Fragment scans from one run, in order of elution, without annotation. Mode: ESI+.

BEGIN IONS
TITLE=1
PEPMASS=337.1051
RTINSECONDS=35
337.103 100
146.062 7
254.144 6
272.080 6
122.981 6
120.079 5
129.102 5
277.171 5
121.065 5
161.117 5
138.062 4
250.945 4
325.901 4
293.894 4
313.170 4
251.214 4
311.664 4
153.131 3
END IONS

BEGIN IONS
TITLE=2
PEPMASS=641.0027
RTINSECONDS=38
602.021 100
640.999 65
351.979 42
185.949 35
494.567 33
423.081 31
461.363 30
357.241 29
406.974 27
331.947 25
378.918 24
435.969 24
573.952 24
601.928 24
378.768 23
415.501 23
165.083 22
519.911 22
END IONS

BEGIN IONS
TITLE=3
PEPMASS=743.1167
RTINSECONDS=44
622.025 100
122.095 56
623.024 23
105.070 12
204.087 9
622.087 9
167.995 8
138.054 7
540.064 7
394.064 7
283.944 6
501.581 6
558.026 6
371.889 6
136.059 6
478.005 6
585.029 6
621.904 6
END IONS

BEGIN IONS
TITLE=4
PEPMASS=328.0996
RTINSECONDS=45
328.099 100
124.995 11
148.040 11
181.020 10
269.089 10
268.072 10
251.913 9
254.010 8
137.009 8
167.105 8
310.078 8
137.831 8
215.021 7
157.019 7
244.007 7
247.098 7
250.067 7
264.122 7
END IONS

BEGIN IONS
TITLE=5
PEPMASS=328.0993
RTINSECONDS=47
328.099 100
250.069 15
268.088 8
280.002 7
290.076 6
239.128 6
285.169 5
104.071 5
194.007 5
270.027 5
286.021 5
292.100 5
310.076 5
198.969 4
213.120 4
326.203 4
227.111 4
261.110 4
END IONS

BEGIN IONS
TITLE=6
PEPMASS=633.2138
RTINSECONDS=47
328.100 100
536.500 10
502.092 8
204.085 8
231.073 8
246.144 8
285.169 7
500.865 7
126.056 7
268.989 7
414.034 6
501.264 6
568.517 6
329.086 6
432.101 6
461.545 6
200.931 5
264.122 5
END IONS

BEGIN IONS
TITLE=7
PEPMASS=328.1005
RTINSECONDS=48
328.101 100
303.185 11
304.047 10
85.029 10
326.211 9
147.110 8
248.907 8
174.045 8
268.076 8
162.043 7
283.138 7
270.073 7
136.071 6
319.041 6
95.049 6
116.070 6
272.053 6
145.053 6
END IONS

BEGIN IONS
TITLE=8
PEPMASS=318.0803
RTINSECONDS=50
272.046 100
290.059 53
313.078 42
311.035 31
172.042 26
295.059 24
188.034 24
154.031 17
135.938 16
150.064 15
195.062 15
153.944 15
149.062 12
273.063 12
254.044 11
264.807 10
291.060 10
224.178 9
END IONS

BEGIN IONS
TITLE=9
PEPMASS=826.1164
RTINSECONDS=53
622.028 100
188.071 26
623.035 18
644.017 18
621.957 9
205.097 7
234.920 7
393.967 7
204.086 6
476.942 6
540.004 6
203.058 5
287.940 5
512.319 5
627.367 5
351.958 5
476.017 5
556.721 5
END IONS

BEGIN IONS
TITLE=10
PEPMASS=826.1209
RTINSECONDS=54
622.032 100
188.070 29
205.099 24
623.037 18
540.010 9
644.016 8
558.013 6
622.985 6
144.080 6
621.929 6
415.976 6
146.059 5
287.946 4
206.105 4
737.238 3
353.954 3
413.976 3
624.040 3
END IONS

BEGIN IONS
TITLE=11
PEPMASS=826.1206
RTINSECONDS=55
622.031 100
188.071 35
205.098 34
623.032 17
643.998 7
373.965 5
624.032 5
206.102 5
540.001 5
203.050 5
622.155 5
645.020 5
311.949 4
331.957 4
715.646 4
288.931 4
189.076 3
146.059 3
END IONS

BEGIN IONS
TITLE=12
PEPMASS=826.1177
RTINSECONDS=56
622.031 100
205.098 47
188.070 20
623.034 12
540.004 9
146.061 6
644.015 5
455.989 4
621.930 4
475.997 3
END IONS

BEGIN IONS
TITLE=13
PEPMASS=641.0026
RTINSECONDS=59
640.995 100
602.029 27
622.016 24
433.060 22
493.948 20
83.002 19
167.017 18
479.502 17
537.943 17
204.086 15
328.104 14
98.962 14
230.928 14
502.048 14
354.991 14
415.271 14
579.242 13
271.932 13
END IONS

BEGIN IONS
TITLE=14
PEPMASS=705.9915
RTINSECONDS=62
644.008 100
705.984 42
645.012 17
485.951 11
602.022 11
422.076 10
617.109 10
569.022 10
399.343 9
409.016 9
538.886 9
308.089 9
219.999 9
340.153 9
394.970 9
441.139 9
493.941 9
284.935 8
END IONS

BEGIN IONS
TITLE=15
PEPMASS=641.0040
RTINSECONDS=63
641.005 100
602.025 34
603.004 23
247.934 16
475.925 15
607.643 15
239.952 15
553.982 14
597.972 14
290.077 14
508.538 14
511.027 14
521.986 14
572.982 14
147.999 13
350.939 13
352.024 13
343.155 12
END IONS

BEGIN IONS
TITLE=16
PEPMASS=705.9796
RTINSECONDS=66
644.007 100
705.982 55
645.011 10
313.380 10
602.011 10
395.970 9
398.156 9
500.501 9
199.109 9
568.510 9
252.926 8
456.555 8
679.981 8
325.160 8
416.109 8
537.136 8
168.093 7
491.104 7
END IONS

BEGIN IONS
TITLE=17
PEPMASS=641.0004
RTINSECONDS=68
641.001 100
603.042 46
339.214 35
459.895 35
602.016 32
558.722 27
483.735 25
467.078 24
570.135 23
601.189 22
500.030 19
568.095 19
257.971 19
351.083 19
409.489 19
283.916 18
329.959 18
393.957 18
END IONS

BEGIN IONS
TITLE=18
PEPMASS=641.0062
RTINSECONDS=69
641.002 100
602.023 61
566.422 35
393.972 35
500.028 31
541.998 30
354.953 27
319.013 24
581.511 24
288.930 22
539.998 22
373.982 21
617.955 21
163.064 20
455.982 19
289.946 19
311.953 19
508.430 19
END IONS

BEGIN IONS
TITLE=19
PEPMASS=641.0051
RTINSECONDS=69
641.005 100
602.025 25
518.015 20
338.993 15
601.979 15
534.985 14
557.993 14
378.092 14
439.912 13
562.003 13
332.944 12
513.741 12
538.005 12
444.053 12
569.989 12
453.990 12
477.993 12
193.949 11
END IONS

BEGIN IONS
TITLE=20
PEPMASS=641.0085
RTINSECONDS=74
602.023 100
498.249 53
391.975 41
539.985 32
405.791 31
521.991 30
596.250 30
322.914 29
620.834 28
431.055 27
228.962 26
229.954 26
249.932 26
316.929 25
248.980 24
331.950 24
546.676 23
271.911 22
END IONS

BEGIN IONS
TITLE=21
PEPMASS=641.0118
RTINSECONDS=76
602.028 100
563.000 33
459.439 32
498.276 30
542.022 30
603.027 29
388.029 28
455.051 27
554.879 25
168.070 24
270.918 23
329.835 22
562.015 21
181.028 20
371.972 20
546.827 20
457.114 19
337.213 18
END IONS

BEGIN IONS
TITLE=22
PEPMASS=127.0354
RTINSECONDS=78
127.039 100
84.959 83
102.970 19
END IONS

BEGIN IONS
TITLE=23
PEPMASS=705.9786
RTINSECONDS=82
644.011 100
645.019 32
705.986 28
643.865 9
349.012 9
184.072 8
455.978 8
467.985 7
618.142 7
592.142 7
637.972 7
411.904 6
223.038 6
360.092 6
477.952 6
547.011 6
512.843 6
540.033 6
END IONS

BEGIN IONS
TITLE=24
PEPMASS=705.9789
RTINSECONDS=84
644.009 100
705.984 21
645.012 17
622.025 10
602.022 9
518.186 8
125.995 7
224.973 7
244.875 7
582.025 7
342.976 5
102.964 5
149.024 5
701.305 5
144.060 5
625.891 5
518.012 5
518.934 5
END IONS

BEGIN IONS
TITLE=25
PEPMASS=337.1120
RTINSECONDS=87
236.028 100
285.127 81
312.936 81
216.803 72
189.054 64
293.282 64
294.726 64
296.923 64
301.176 61
201.959 50
262.954 50
263.186 50
327.013 50
313.212 47
END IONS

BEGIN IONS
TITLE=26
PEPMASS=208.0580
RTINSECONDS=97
162.055 100
190.049 13
208.059 13
144.046 9
186.969 6
143.995 6
144.928 5
177.035 4
125.987 4
END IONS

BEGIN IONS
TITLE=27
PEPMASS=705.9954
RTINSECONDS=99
644.012 100
645.011 20
602.018 14
685.989 13
313.939 12
643.778 12
328.793 11
398.355 11
545.937 11
434.100 11
697.985 11
186.075 10
657.433 10
308.946 9
568.504 9
603.017 9
637.982 8
526.968 7
END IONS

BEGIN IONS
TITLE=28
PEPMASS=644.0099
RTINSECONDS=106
644.011 100
641.000 16
602.024 10
641.511 5
627.062 3
530.562 3
204.099 3
601.953 2
314.165 2
604.038 2
641.998 2
326.012 2
523.584 2
188.889 2
385.920 2
591.497 2
428.512 2
451.043 2
END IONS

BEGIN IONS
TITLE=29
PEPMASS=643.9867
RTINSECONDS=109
641.006 100
378.984 39
239.071 36
511.478 36
641.453 36
553.962 35
602.016 35
641.498 35
278.937 33
324.920 31
427.963 31
520.001 31
515.209 30
544.012 30
464.001 29
499.446 28
563.233 28
640.940 28
END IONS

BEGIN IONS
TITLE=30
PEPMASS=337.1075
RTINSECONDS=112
337.105 100
219.149 16
211.077 10
276.894 9
227.089 7
135.077 6
176.115 6
267.045 6
156.101 6
248.139 5
250.024 5
316.934 5
130.050 5
234.128 5
261.022 5
313.199 5
204.928 4
157.078 4
END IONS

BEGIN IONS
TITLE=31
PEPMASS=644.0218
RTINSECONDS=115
641.005 100
582.026 57
642.003 41
247.929 40
602.037 30
287.944 28
181.956 27
380.090 27
510.838 27
495.246 26
204.087 25
323.033 25
383.134 25
641.513 25
380.969 24
495.904 23
596.195 23
458.953 23
END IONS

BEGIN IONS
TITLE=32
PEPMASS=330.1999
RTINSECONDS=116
156.079 100
330.197 94
195.114 72
274.159 61
183.149 60
211.145 52
98.059 46
201.123 43
110.072 40
86.093 37
175.994 33
316.695 30
184.152 26
294.190 25
226.045 25
233.919 25
126.045 23
169.134 23
END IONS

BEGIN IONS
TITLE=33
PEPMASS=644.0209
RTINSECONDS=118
641.010 100
602.019 77
204.090 20
138.055 20
464.830 20
642.003 19
327.012 17
297.064 17
408.808 17
432.447 16
475.986 16
145.003 16
542.010 15
573.123 15
622.020 13
244.929 13
371.053 12
285.950 12
END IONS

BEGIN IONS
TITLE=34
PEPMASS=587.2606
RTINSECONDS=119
204.086 100
186.076 37
126.057 31
144.065 25
459.247 24
558.005 21
231.097 15
344.189 13
366.138 13
98.056 12
116.073 11
229.154 11
187.077 10
203.048 10
276.108 8
431.652 8
528.171 8
138.058 7
END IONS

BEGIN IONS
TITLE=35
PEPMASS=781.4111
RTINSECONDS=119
781.408 100
187.108 87
169.097 32
355.197 26
181.100 18
553.306 15
622.018 15
199.108 14
466.225 13
201.125 13
276.968 12
367.200 11
280.133 11
163.068 10
209.090 10
188.113 10
293.138 9
399.266 9
END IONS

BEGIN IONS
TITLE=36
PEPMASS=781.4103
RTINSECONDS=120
781.412 100
187.107 24
355.195 14
229.119 10
553.306 9
595.313 9
199.109 8
367.194 7
553.275 7
188.111 5
356.196 5
171.110 5
644.005 5
201.126 4
258.150 4
270.165 4
676.648 4
328.148 4
END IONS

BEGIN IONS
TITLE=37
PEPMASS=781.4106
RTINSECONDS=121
781.410 100
187.108 25
367.196 19
355.198 19
199.106 14
553.298 13
144.067 9
554.291 8
204.088 7
368.196 6
229.118 6
201.119 6
169.095 6
494.002 6
595.289 5
595.327 5
242.158 5
446.720 5
END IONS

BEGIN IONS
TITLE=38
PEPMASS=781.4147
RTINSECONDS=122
781.405 100
204.086 72
144.065 44
199.108 43
187.106 39
355.201 34
169.095 25
171.112 21
553.296 21
126.057 20
367.193 18
366.137 17
278.144 16
622.014 14
486.205 13
350.141 13
205.086 12
709.646 12
END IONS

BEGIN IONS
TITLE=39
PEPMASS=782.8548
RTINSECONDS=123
204.087 100
126.056 44
366.140 34
486.219 21
186.079 20
266.158 14
389.164 13
622.034 13
229.124 11
350.144 11
355.203 11
488.211 10
187.111 10
487.226 10
671.035 9
367.137 8
84.044 8
197.131 8
END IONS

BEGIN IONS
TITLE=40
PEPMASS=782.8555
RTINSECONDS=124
204.088 100
186.077 27
366.141 26
486.219 24
709.827 22
126.051 19
487.222 17
350.143 13
204.060 10
569.230 10
780.379 9
127.059 8
144.068 7
272.106 7
348.246 7
396.444 7
483.726 7
187.077 7
END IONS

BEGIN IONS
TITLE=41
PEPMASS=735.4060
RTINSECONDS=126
371.194 100
735.396 95
169.097 27
274.136 25
141.104 19
365.217 18
167.120 17
653.049 11
220.937 10
337.226 10
177.086 10
195.115 9
623.020 9
664.035 9
677.517 9
275.149 8
130.995 8
364.948 8
END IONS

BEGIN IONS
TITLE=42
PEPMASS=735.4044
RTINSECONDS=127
735.403 100
371.194 55
169.097 23
274.142 11
372.195 10
337.223 8
294.183 8
622.039 7
365.209 6
141.102 6
177.089 6
266.147 6
664.354 4
373.196 4
296.159 4
462.206 4
550.552 4
171.112 4
END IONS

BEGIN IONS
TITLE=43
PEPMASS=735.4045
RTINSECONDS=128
735.404 100
371.193 59
169.099 22
372.196 14
266.151 14
274.141 9
365.219 9
141.100 8
199.108 6
366.222 5
664.366 5
294.186 5
266.195 4
195.114 4
462.265 3
267.156 3
275.142 3
337.217 3
END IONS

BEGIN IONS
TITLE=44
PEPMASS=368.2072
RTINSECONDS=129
141.102 100
169.098 57
323.689 40
353.176 35
365.224 28
359.203 27
307.689 25
274.140 22
280.166 19
308.185 18
167.112 17
294.176 17
195.108 15
169.137 14
197.131 14
266.150 12
247.936 12
324.686 12
END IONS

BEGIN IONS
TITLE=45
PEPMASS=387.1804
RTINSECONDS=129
387.180 100
358.660 18
327.660 17
308.148 16
352.153 15
282.866 11
384.742 10
336.166 10
115.077 9
335.651 9
168.071 8
186.136 8
108.049 8
266.044 8
304.132 8
313.942 8
174.064 7
258.040 7
END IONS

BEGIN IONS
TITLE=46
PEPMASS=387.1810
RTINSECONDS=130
387.184 100
301.136 10
310.143 9
308.145 7
147.119 7
191.037 6
271.279 6
336.671 6
224.133 6
365.156 6
162.132 6
351.666 6
208.045 5
270.178 5
292.136 5
207.064 5
317.086 5
328.145 5
END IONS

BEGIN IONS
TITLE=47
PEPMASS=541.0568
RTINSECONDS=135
271.032 100
156.011 42
273.028 24
304.041 11
206.010 8
260.083 8
232.004 7
196.039 7
364.029 7
418.143 7
427.229 7
259.198 7
167.049 6
493.977 6
223.021 6
229.118 6
328.115 6
168.113 6
END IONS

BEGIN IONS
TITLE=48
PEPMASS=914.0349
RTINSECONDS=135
293.013 100
644.006 15
294.018 11
296.008 10
492.065 10
859.429 9
295.016 9
448.110 8
720.699 8
648.732 8
706.930 7
271.034 7
310.999 7
474.970 7
477.547 7
685.309 7
526.698 7
524.073 7
END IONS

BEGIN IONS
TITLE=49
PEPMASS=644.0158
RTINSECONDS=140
644.008 100
641.005 22
602.024 17
126.057 7
204.077 6
331.951 5
397.953 5
640.932 5
524.197 4
524.761 4
581.964 4
290.931 4
321.084 4
373.967 4
244.933 4
518.170 4
554.999 4
564.340 4
END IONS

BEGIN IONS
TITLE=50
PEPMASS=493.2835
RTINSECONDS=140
493.283 100
265.089 19
251.070 16
476.240 14
382.938 13
360.057 12
313.006 11
438.066 11
406.238 11
431.092 11
310.973 11
491.311 11
85.029 10
249.129 10
319.369 10
208.064 10
408.233 10
212.106 10
END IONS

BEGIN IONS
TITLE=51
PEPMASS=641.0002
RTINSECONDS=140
641.003 100
186.076 81
602.016 47
417.135 37
204.082 35
309.955 29
212.910 25
268.921 24
390.253 24
313.996 23
534.157 23
582.815 23
247.933 20
251.058 20
265.105 20
277.187 20
369.741 20
437.199 20
END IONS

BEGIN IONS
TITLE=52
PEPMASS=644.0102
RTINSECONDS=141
644.010 100
641.007 24
602.027 13
366.137 7
186.074 5
551.907 5
642.036 5
126.055 5
342.130 5
641.242 4
75.042 4
641.501 4
455.995 4
518.826 4
204.078 4
427.219 4
401.471 4
280.959 3
END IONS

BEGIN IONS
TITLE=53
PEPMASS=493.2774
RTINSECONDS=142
493.281 100
251.069 19
229.201 19
100.074 11
387.174 11
341.652 11
248.148 10
171.027 10
350.160 10
226.191 9
252.030 9
276.888 9
274.081 8
475.050 8
476.230 8
482.172 8
485.760 8
490.691 8
END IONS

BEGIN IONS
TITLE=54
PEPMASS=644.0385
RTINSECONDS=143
641.000 100
602.013 92
641.509 50
601.960 39
426.286 36
441.121 36
444.220 35
455.988 35
603.027 35
622.026 33
230.055 32
541.027 29
293.017 28
500.145 28
568.430 28
324.126 27
640.909 27
230.123 26
END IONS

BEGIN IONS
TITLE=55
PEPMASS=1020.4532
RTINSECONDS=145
1020.453 100
213.124 60
874.400 28
301.129 26
284.098 23
671.308 23
273.129 16
875.394 14
504.207 14
371.196 14
557.265 13
274.135 11
665.250 10
420.193 9
913.440 9
558.270 9
383.327 8
459.194 8
END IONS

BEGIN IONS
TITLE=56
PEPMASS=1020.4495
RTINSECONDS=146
1020.452 100
213.123 48
874.390 26
270.147 16
301.127 16
169.077 15
504.210 15
605.264 14
204.086 13
875.399 11
371.197 11
273.134 10
663.279 10
441.190 10
460.115 9
644.265 9
672.308 9
284.113 9
END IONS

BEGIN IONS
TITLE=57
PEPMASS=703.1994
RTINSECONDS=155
644.013 100
162.054 39
516.930 17
190.043 13
138.057 13
334.090 13
643.965 10
208.068 10
163.055 10
225.167 10
371.171 9
320.711 9
399.981 9
354.095 8
152.077 8
475.901 8
431.241 8
584.250 8
END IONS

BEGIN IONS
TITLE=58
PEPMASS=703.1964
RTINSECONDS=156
644.009 100
162.055 14
645.029 13
204.084 12
243.944 12
517.825 11
602.027 11
703.198 10
352.093 10
144.065 9
479.874 9
602.220 9
627.737 9
460.111 8
481.241 8
582.022 8
617.002 8
553.327 8
END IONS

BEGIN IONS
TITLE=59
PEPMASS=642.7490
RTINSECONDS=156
641.008 100
602.007 88
510.216 72
640.963 72
642.750 68
588.255 43
360.803 41
511.110 40
285.950 39
350.945 39
381.182 39
461.122 39
138.048 38
186.080 38
542.550 38
127.039 37
400.982 37
402.983 37
END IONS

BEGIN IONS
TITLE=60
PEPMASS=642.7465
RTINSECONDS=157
640.996 100
642.747 93
582.020 48
213.124 45
552.332 43
342.210 42
285.021 40
336.985 37
467.057 37
332.018 36
366.100 35
247.942 34
225.908 33
253.051 33
570.346 33
627.934 33
460.003 31
561.220 31
END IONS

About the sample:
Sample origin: Homo sapiens
Acquired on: impact
Clinical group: healthy
Material: feces
Time: day 2
Extract: ethanol-water (9:1)
Method: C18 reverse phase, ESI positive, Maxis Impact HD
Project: Malawi Legume Study
Tags: Stool, metabolomics
MassIVE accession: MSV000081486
